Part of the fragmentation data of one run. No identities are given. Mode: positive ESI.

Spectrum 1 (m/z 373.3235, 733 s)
354.4148:16 313.3842:20 312.3226:47 286.3510:20 261.1827:100 260.2317:63 259.1332:21 243.2312:24 242.2515:24 148.1177:16 147.0539:26 130.9499:26 130.0146:29 129.0530:49

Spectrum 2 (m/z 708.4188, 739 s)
691.4885:47 689.8153:71 683.1830:34 677.7004:25 663.8802:22 623.1989:32 621.4033:100 594.6170:24 579.5893:22 496.2834:20 366.4343:35 310.1349:22 194.1129:24 184.0373:52

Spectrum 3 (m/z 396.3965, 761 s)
378.3464:100 364.4518:67 362.2772:11 337.3853:21 322.2362:13 321.3446:16 310.3105:15 294.3384:16 253.2661:15 252.2986:17 187.1998:16 182.0835:12 149.0851:31 95.0577:23

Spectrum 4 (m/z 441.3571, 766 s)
426.0323:3 424.4012:20 423.4336:11 383.2516:6 380.3394:3 371.3155:3 367.2081:5 359.2693:4 343.2562:3 335.1200:4 315.2400:100 291.3128:4 209.1730:3 133.0589:11

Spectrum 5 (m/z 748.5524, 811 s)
731.6550:4 730.7582:14 721.5044:4 712.7753:3 691.5530:3 690.8549:6 628.3961:7 580.2715:3 522.3693:61 504.4061:39 494.3633:100 476.3459:52 339.3917:4 184.0358:83

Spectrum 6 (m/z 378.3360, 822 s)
378.3398:70 369.9256:49 361.3548:87 360.3283:96 334.3488:67 324.3725:24 318.2579:35 316.3311:43 297.0665:52 293.0338:100 251.2181:65 223.2315:44 190.1917:40 99.1165:60

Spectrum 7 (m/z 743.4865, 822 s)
459.2505:51 436.8210:6 433.2340:69 431.2194:88 405.2032:54 361.2766:8 339.2908:58 333.2431:10 313.2752:86 311.2594:91 285.2434:63 234.1437:6 195.0051:14 120.9667:100

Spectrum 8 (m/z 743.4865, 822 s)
725.5445:16 459.8331:4 459.2093:71 433.1962:70 432.0618:4 431.1906:100 405.2472:40 333.3600:3 313.2855:5 311.2503:4 285.2545:4

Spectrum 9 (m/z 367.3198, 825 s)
350.3482:39 322.3475:34 309.3125:100 308.2673:37 307.2722:61 295.2888:96 293.3349:63 281.3023:38 277.0379:46 272.2732:35 221.0864:37 217.2745:56 213.2657:32 166.2004:39

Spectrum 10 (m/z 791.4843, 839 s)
774.4901:2 773.5577:6 717.6287:2 606.6481:6 515.4066:2 487.4095:3 481.2982:15 464.1791:16 463.2407:100 453.1783:12 436.1508:9 435.1724:87

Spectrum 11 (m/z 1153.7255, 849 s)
1144.5718:41 1135.5978:65 1134.1388:53 1122.4513:39 1097.4591:88 1093.5792:100 1085.0579:53 1071.6315:47 1068.4154:77 1012.9866:53 843.6075:75 791.7745:52 783.4357:44 436.8835:53

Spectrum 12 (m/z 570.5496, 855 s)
553.4896:48 552.3322:15 512.5599:9 496.5015:35 371.3600:11 328.2242:29 283.3088:6 271.2993:7 225.1491:100 151.1222:8 149.1715:22 137.1185:20 135.0814:29 123.0912:6

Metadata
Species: Homo sapiens
Acquired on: LTQ Orbitrap Velos
Study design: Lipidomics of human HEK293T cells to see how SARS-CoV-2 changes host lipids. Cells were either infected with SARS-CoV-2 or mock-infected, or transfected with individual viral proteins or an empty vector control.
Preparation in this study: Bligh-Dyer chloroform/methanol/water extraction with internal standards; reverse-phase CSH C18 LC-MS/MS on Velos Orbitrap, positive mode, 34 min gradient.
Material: cells
Treatment: viral protein NSP5 C145A mutant plasmid
Time: 48 h
Strain: HEK293T
Study: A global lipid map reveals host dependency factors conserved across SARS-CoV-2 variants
